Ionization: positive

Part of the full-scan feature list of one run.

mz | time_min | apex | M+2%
578.553 | 15.07 | 6.9e1 | -
465.410 | 15.07 | 6.7e1 | -
524.511 | 15.07 | 6.5e1 | -
527.424 | 15.07 | 6.3e1 | -
451.386 | 15.07 | 6.3e1 | -
462.384 | 15.07 | 5.7e1 | -
397.340 | 15.07 | 5.7e1 | -
598.482 | 15.07 | 4.9e1 | -
565.545 | 15.07 | 4.8e1 | -
659.498 | 15.07 | 4.5e1 | -
517.444 | 15.07 | 4.1e1 | -
582.584 | 15.07 | 4.1e1 | -
553.552 | 15.07 | 3.9e1 | -
630.589 | 15.07 | 3.9e1 | -
337.250 | 15.07 | 3.7e1 | -
110.017 | 15.07 | 3.3e1 | -
571.458 | 15.08 | 6.1e1 | -
453.774 | 15.08 | 4.8e1 | -
439.385 | 15.09 | 5.4e1 | -
593.571 | 15.09 | 4.6e1 | -
541.438 | 15.09 | 4.4e1 | -
599.472 | 15.09 | 4.3e1 | -
514.428 | 15.09 | 3.9e1 | -
483.378 | 15.09 | 3.5e1 | -
547.484 | 15.09 | 6.1e1 | -
746.561 | 15.09 | 5.1e1 | -
457.334 | 15.09 | 4.7e1 | -
501.396 | 15.09 | 4.3e1 | -
628.477 | 15.09 | 4.1e1 | -
612.513 | 15.09 | 3.7e1 | -
619.579 | 15.09 | 3.3e1 | -
182.959 | 15.10 | 1.4e2 | -
576.532 | 15.10 | 6.2e1 | -
554.548 | 15.10 | 5.8e1 | -
616.569 | 15.10 | 4.5e1 | -
602.551 | 15.10 | 4.4e1 | -
581.578 | 15.10 | 3.9e1 | -
176.955 | 15.10 | 3.6e1 | -
313.234 | 15.10 | 3.4e1 | -
481.450 | 15.11 | 7.6e1 | -
335.269 | 15.11 | 6.7e1 | -
453.411 | 15.11 | 6.4e1 | -
245.878 | 15.11 | 6.1e1 | -
558.479 | 15.11 | 5.5e1 | -
394.334 | 15.11 | 4.7e1 | -
557.459 | 15.11 | 4.5e1 | -
256.916 | 15.11 | 4.3e1 | -
642.487 | 15.11 | 4.2e1 | -
440.348 | 15.12 | 9.5e1 | -
519.453 | 15.12 | 7.9e1 | -
497.475 | 15.12 | 6.8e1 | -
615.481 | 15.12 | 5.9e1 | -
604.572 | 15.12 | 5.8e1 | -
357.258 | 15.12 | 4.8e1 | -
461.372 | 15.12 | 4.5e1 | -
526.534 | 15.12 | 4.3e1 | -
760.556 | 15.12 | 4.1e1 | -
790.594 | 15.12 | 3.8e1 | -
286.900 | 15.12 | 3.7e1 | -
646.618 | 15.12 | 3.6e1 | -
415.292 | 15.12 | 3.5e1 | -
597.477 | 15.12 | 3.2e1 | -
531.455 | 15.13 | 7.2e1 | -
479.423 | 15.13 | 6.8e1 | -
485.378 | 15.13 | 6.2e1 | -
366.317 | 15.13 | 6.1e1 | -
409.345 | 15.13 | 5.8e1 | -
431.322 | 15.13 | 4.8e1 | -
716.550 | 15.13 | 4.5e1 | -
579.560 | 15.13 | 4.2e1 | -
412.382 | 15.13 | 3.4e1 | -
313.903 | 15.13 | 3.2e1 | -
452.402 | 15.14 | 1.2e2 | -
165.989 | 15.14 | 7.0e1 | -
450.391 | 15.14 | 6.9e1 | -
139.925 | 15.14 | 6.1e1 | -
559.482 | 15.14 | 6.1e1 | -
451.392 | 15.14 | 5.8e1 | -
354.289 | 15.14 | 4.9e1 | -
245.875 | 15.14 | 4.5e1 | -
111.277 | 15.14 | 4.5e1 | -
180.952 | 15.14 | 4.3e1 | -
747.556 | 15.14 | 3.9e1 | -
138.978 | 15.14 | 3.7e1 | -
458.356 | 15.14 | 3.4e1 | -
111.324 | 15.14 | 3.2e1 | -
518.461 | 15.14 | 1.1e2 | -
113.015 | 15.14 | 1.1e2 | -
421.341 | 15.14 | 8.6e1 | -
476.412 | 15.14 | 8.1e1 | -
115.964 | 15.14 | 7.9e1 | -
533.472 | 15.14 | 6.5e1 | -
621.266 | 15.14 | 6.3e1 | -
146.983 | 15.14 | 4.7e1 | -
143.921 | 15.14 | 3.3e1 | -
520.475 | 15.15 | 1.3e2 | -
151.950 | 15.15 | 8.7e1 | -
523.494 | 15.15 | 7.2e1 | -
467.418 | 15.15 | 7.1e1 | -
537.502 | 15.15 | 5.9e1 | -
512.506 | 15.15 | 5.9e1 | -
440.423 | 15.15 | 5.2e1 | -
513.414 | 15.15 | 5.1e1 | -
622.613 | 15.15 | 4.6e1 | -
472.477 | 15.15 | 3.8e1 | -
470.462 | 15.16 | 7.2e1 | -
659.510 | 15.16 | 6.0e1 | -
554.560 | 15.16 | 6.0e1 | -
408.353 | 15.16 | 6.0e1 | -
608.601 | 15.16 | 5.8e1 | -
568.566 | 15.16 | 5.4e1 | -
459.349 | 15.16 | 5.3e1 | -
190.977 | 15.16 | 4.2e1 | -
291.251 | 15.16 | 4.0e1 | -
589.540 | 15.16 | 3.4e1 | -
361.242 | 15.16 | 3.2e1 | -
482.457 | 15.17 | 1.5e2 | -
478.429 | 15.17 | 1.1e2 | -
424.361 | 15.17 | 9.6e1 | -
556.445 | 15.17 | 9.2e1 | -
604.559 | 15.17 | 6.5e1 | -
634.608 | 15.17 | 6.3e1 | -
473.364 | 15.17 | 5.9e1 | -
453.782 | 15.17 | 5.2e1 | -
707.491 | 15.17 | 3.6e1 | -
556.456 | 15.18 | 1.1e2 | -
498.492 | 15.18 | 7.7e1 | -
576.526 | 15.18 | 7.3e1 | -
457.350 | 15.18 | 5.6e1 | -
636.622 | 15.18 | 5.2e1 | -
139.923 | 15.18 | 4.4e1 | -
644.593 | 15.18 | 3.7e1 | -
617.465 | 15.18 | 3.3e1 | -
672.526 | 15.19 | 5.6e1 | -
426.394 | 15.19 | 5.4e1 | -
156.990 | 15.19 | 4.1e1 | -
444.348 | 15.19 | 3.7e1 | -
401.283 | 15.20 | 6.9e1 | -
804.601 | 15.20 | 3.4e1 | -
661.507 | 15.20 | 3.2e1 | -
141.982 | 15.20 | 1.5e2 | -
632.592 | 15.20 | 6.5e1 | -
101.507 | 15.20 | 6.2e1 | -
618.585 | 15.20 | 5.7e1 | -
141.924 | 15.20 | 5.1e1 | -
494.799 | 15.20 | 5.0e1 | -
149.024 | 15.20 | 4.9e1 | -
596.603 | 15.20 | 4.8e1 | -
429.313 | 15.20 | 4.6e1 | -
595.585 | 15.20 | 4.2e1 | -
643.513 | 15.20 | 3.8e1 | -
393.314 | 15.20 | 3.4e1 | -
466.426 | 15.21 | 1.5e2 | -
243.881 | 15.21 | 1.2e2 | -
433.346 | 15.21 | 7.5e1 | -
512.499 | 15.21 | 7.5e1 | -
557.454 | 15.21 | 6.9e1 | -
409.349 | 15.21 | 6.5e1 | -
746.554 | 15.21 | 6.3e1 | -
488.398 | 15.21 | 5.8e1 | -
439.387 | 15.21 | 5.8e1 | -
391.290 | 15.21 | 5.7e1 | -
582.577 | 15.21 | 5.4e1 | -
513.405 | 15.21 | 5.3e1 | -
568.462 | 15.21 | 4.7e1 | -
555.439 | 15.21 | 3.6e1 | -
552.539 | 15.22 | 8.5e1 | -
470.466 | 15.22 | 8.0e1 | -
608.591 | 15.22 | 7.1e1 | -
502.430 | 15.22 | 6.4e1 | -
619.585 | 15.22 | 3.7e1 | -
751.506 | 15.22 | 3.3e1 | -
614.486 | 15.23 | 1.3e2 | -
424.360 | 15.23 | 8.1e1 | -
479.429 | 15.23 | 7.8e1 | -
487.373 | 15.23 | 7.1e1 | -
554.548 | 15.23 | 6.9e1 | -
313.243 | 15.23 | 4.2e1 | -
525.397 | 15.23 | 3.4e1 | -
140.994 | 15.24 | 1.3e2 | -
410.346 | 15.24 | 1.0e2 | -
538.517 | 15.24 | 9.8e1 | -
571.466 | 15.24 | 8.0e1 | -
477.404 | 15.24 | 8.0e1 | -
437.363 | 15.24 | 6.2e1 | -
648.624 | 15.24 | 5.9e1 | -
790.572 | 15.24 | 4.7e1 | -
339.267 | 15.24 | 4.3e1 | -
394.330 | 15.24 | 3.9e1 | -
717.544 | 15.24 | 3.6e1 | -
512.508 | 15.25 | 9.2e1 | -
606.581 | 15.25 | 7.6e1 | -
505.447 | 15.25 | 7.5e1 | -
543.441 | 15.25 | 6.8e1 | -
363.268 | 15.25 | 5.7e1 | -
114.014 | 15.25 | 4.4e1 | -
117.961 | 15.25 | 3.8e1 | -
105.959 | 15.25 | 3.4e1 | -
548.502 | 15.25 | 1.4e2 | -
536.508 | 15.25 | 1.2e2 | -
498.485 | 15.25 | 9.9e1 | -
100.011 | 15.25 | 8.3e1 | -
588.539 | 15.25 | 7.7e1 | -
540.437 | 15.25 | 6.8e1 | -
790.583 | 15.25 | 5.6e1 | -
357.257 | 15.25 | 5.2e1 | -
146.980 | 15.25 | 5.1e1 | -
703.536 | 15.25 | 5.0e1 | -
511.383 | 15.25 | 4.1e1 | -
635.608 | 15.25 | 3.9e1 | -
190.975 | 15.25 | 3.7e1 | -
596.476 | 15.25 | 3.5e1 | -
532.474 | 15.26 | 1.3e2 | -
112.517 | 15.26 | 1.2e2 | -
521.469 | 15.26 | 1.1e2 | -
503.424 | 15.26 | 7.1e1 | -
494.807 | 15.26 | 6.0e1 | -
561.496 | 15.26 | 5.7e1 | -
554.443 | 15.26 | 5.3e1 | -
434.357 | 15.26 | 4.7e1 | -
532.479 | 15.27 | 1.2e2 | -
483.454 | 15.27 | 9.5e1 | -
284.907 | 15.27 | 8.4e1 | -
456.446 | 15.27 | 8.1e1 | -
615.484 | 15.27 | 7.1e1 | -
462.393 | 15.27 | 5.9e1 | -
408.353 | 15.27 | 5.8e1 | -
469.450 | 15.27 | 5.6e1 | -
471.467 | 15.27 | 4.8e1 | -
339.262 | 15.27 | 4.1e1 | -
617.571 | 15.27 | 3.4e1 | -
526.425 | 15.28 | 1.3e2 | -
475.397 | 15.28 | 8.3e1 | -
491.424 | 15.28 | 7.6e1 | -
618.575 | 15.28 | 7.4e1 | -
622.608 | 15.28 | 7.2e1 | -
588.529 | 15.28 | 6.8e1 | -
716.535 | 15.28 | 5.7e1 | -
500.388 | 15.28 | 4.5e1 | -
286.901 | 15.28 | 4.2e1 | -
417.306 | 15.28 | 3.3e1 | -
562.515 | 15.29 | 1.1e2 | -
396.332 | 15.29 | 7.9e1 | -
516.450 | 15.29 | 7.2e1 | -
596.598 | 15.29 | 6.6e1 | -
439.380 | 15.29 | 6.1e1 | -
380.328 | 15.29 | 5.5e1 | -
616.578 | 15.29 | 5.5e1 | -
500.501 | 15.29 | 4.3e1 | -
623.599 | 15.29 | 4.2e1 | -
499.492 | 15.29 | 3.8e1 | -
550.518 | 15.30 | 1.2e2 | -
557.462 | 15.30 | 7.5e1 | -
463.391 | 15.30 | 7.2e1 | -
357.250 | 15.30 | 4.8e1 | -
633.597 | 15.30 | 4.1e1 | -
546.485 | 15.31 | 1.3e2 | -
518.463 | 15.31 | 1.2e2 | -
512.406 | 15.31 | 8.7e1 | -
174.959 | 15.31 | 6.0e1 | -
407.329 | 15.31 | 5.8e1 | -
514.430 | 15.31 | 5.6e1 | -
457.336 | 15.31 | 5.0e1 | -
426.398 | 15.31 | 4.7e1 | -
427.377 | 15.31 | 4.6e1 | -
642.500 | 15.31 | 4.3e1 | -
619.427 | 15.31 | 3.8e1 | -
586.485 | 15.31 | 9.3e1 | -
497.481 | 15.31 | 7.1e1 | -
411.356 | 15.31 | 6.3e1 | -
555.443 | 15.31 | 5.8e1 | -
632.604 | 15.31 | 5.8e1 | -
428.417 | 15.31 | 4.2e1 | -
336.291 | 15.31 | 3.4e1 | -
143.959 | 15.32 | 1.5e2 | -
590.542 | 15.32 | 9.4e1 | -
531.460 | 15.32 | 7.5e1 | -
672.529 | 15.32 | 5.6e1 | -
484.483 | 15.33 | 9.0e1 | -
101.008 | 15.33 | 5.0e1 | -
462.399 | 15.33 | 4.7e1 | -
458.354 | 15.33 | 4.4e1 | -
676.655 | 15.33 | 4.1e1 | -
553.424 | 15.33 | 4.1e1 | -
490.432 | 15.34 | 9.0e1 | -
566.556 | 15.34 | 9.0e1 | -
602.553 | 15.34 | 7.3e1 | -
366.314 | 15.34 | 6.9e1 | -
499.390 | 15.34 | 6.0e1 | -
636.625 | 15.34 | 6.0e1 | -
577.532 | 15.34 | 5.9e1 | -
363.273 | 15.34 | 5.8e1 | -
514.422 | 15.34 | 4.7e1 | -
688.518 | 15.34 | 3.6e1 | -
466.427 | 15.35 | 1.4e2 | -
440.353 | 15.35 | 1.3e2 | -
470.459 | 15.35 | 1.2e2 | -
512.499 | 15.35 | 1.0e2 | -
574.522 | 15.35 | 9.0e1 | -
419.331 | 15.35 | 9.0e1 | -
547.483 | 15.35 | 8.7e1 | -
557.455 | 15.35 | 8.4e1 | -
223.986 | 15.35 | 8.3e1 | -
517.435 | 15.35 | 8.0e1 | -
501.396 | 15.35 | 7.2e1 | -
568.567 | 15.35 | 7.0e1 | -
145.955 | 15.35 | 6.9e1 | -
380.322 | 15.35 | 5.6e1 | -
457.350 | 15.35 | 5.5e1 | -
654.569 | 15.35 | 5.2e1 | -
593.574 | 15.35 | 4.9e1 | -
744.567 | 15.35 | 4.1e1 | -
541.556 | 15.35 | 3.4e1 | -
110.017 | 15.35 | 3.2e1 | -
186.979 | 15.36 | 1.3e2 | -
498.487 | 15.36 | 1.1e2 | -
484.474 | 15.36 | 1.1e2 | -
445.328 | 15.36 | 1.0e2 | -
396.330 | 15.36 | 9.1e1 | -
598.493 | 15.36 | 8.4e1 | -
563.508 | 15.36 | 8.0e1 | -
620.596 | 15.36 | 7.9e1 | -
142.990 | 15.36 | 6.1e1 | -
291.251 | 15.36 | 3.9e1 | -
421.342 | 15.36 | 1.0e2 | -
401.284 | 15.36 | 8.6e1 | -
453.777 | 15.36 | 6.0e1 | -
607.589 | 15.36 | 5.1e1 | -
270.276 | 15.36 | 4.8e1 | -
395.329 | 15.36 | 4.2e1 | -
509.470 | 15.37 | 1.3e2 | -
580.566 | 15.37 | 1.0e2 | -
618.581 | 15.37 | 9.1e1 | -
371.097 | 15.37 | 8.8e1 | -
525.496 | 15.37 | 8.2e1 | -
545.464 | 15.37 | 8.0e1 | -
790.585 | 15.37 | 5.3e1 | -
439.392 | 15.37 | 5.3e1 | -
429.307 | 15.37 | 5.2e1 | -
500.408 | 15.37 | 4.5e1 | -
654.595 | 15.37 | 4.3e1 | -
256.257 | 15.37 | 4.2e1 | -
633.607 | 15.37 | 3.7e1 | -
468.447 | 15.38 | 1.3e2 | -
467.435 | 15.38 | 5.9e1 | -
339.268 | 15.38 | 5.0e1 | -
482.823 | 15.38 | 4.6e1 | -
625.633 | 15.38 | 3.5e1 | -
521.478 | 15.39 | 1.2e2 | -
529.424 | 15.39 | 9.8e1 | -
410.349 | 15.39 | 9.4e1 | -
571.473 | 15.39 | 9.0e1 | -
568.565 | 15.39 | 7.6e1 | -
391.282 | 15.39 | 6.5e1 | -
662.638 | 15.39 | 5.9e1 | -
415.292 | 15.39 | 4.4e1 | -
500.401 | 15.39 | 4.2e1 | -
455.342 | 15.39 | 3.7e1 | -
678.684 | 15.39 | 3.3e1 | -
575.519 | 15.40 | 6.6e1 | -
474.387 | 15.40 | 5.3e1 | -
670.575 | 15.40 | 4.8e1 | -
336.298 | 15.40 | 3.6e1 | -
417.319 | 15.40 | 3.5e1 | -
217.100 | 15.40 | 3.4e1 | -
578.556 | 15.41 | 1.1e2 | -
542.437 | 15.41 | 1.1e2 | -
516.442 | 15.41 | 8.7e1 | -
502.420 | 15.41 | 7.9e1 | -
563.515 | 15.41 | 7.7e1 | -
746.555 | 15.41 | 6.9e1 | -
633.595 | 15.41 | 6.0e1 | -
553.546 | 15.41 | 5.0e1 | -
617.581 | 15.41 | 4.9e1 | -
630.466 | 15.41 | 4.7e1 | -
446.349 | 15.41 | 4.5e1 | -
500.520 | 15.41 | 3.7e1 | -
678.255 | 15.41 | 3.6e1 | -
523.489 | 15.42 | 1.4e2 | -
527.425 | 15.42 | 7.4e1 | -
512.409 | 15.42 | 7.3e1 | -
366.307 | 15.42 | 6.4e1 | -
461.376 | 15.42 | 6.2e1 | -
568.472 | 15.42 | 6.2e1 | -
165.992 | 15.42 | 5.4e1 | -
527.418 | 15.42 | 9.1e1 | -
612.517 | 15.42 | 7.3e1 | -
443.327 | 15.42 | 7.3e1 | -
500.503 | 15.42 | 5.0e1 | -
149.021 | 15.42 | 4.9e1 | -
609.604 | 15.42 | 4.8e1 | -
483.369 | 15.42 | 4.4e1 | -
423.347 | 15.43 | 1.1e2 | -
604.566 | 15.43 | 1.0e2 | -
628.516 | 15.43 | 1.0e2 | -
437.366 | 15.43 | 7.5e1 | -
585.483 | 15.43 | 7.4e1 | -
462.389 | 15.43 | 6.9e1 | -
245.879 | 15.43 | 6.1e1 | -
533.367 | 15.43 | 5.1e1 | -
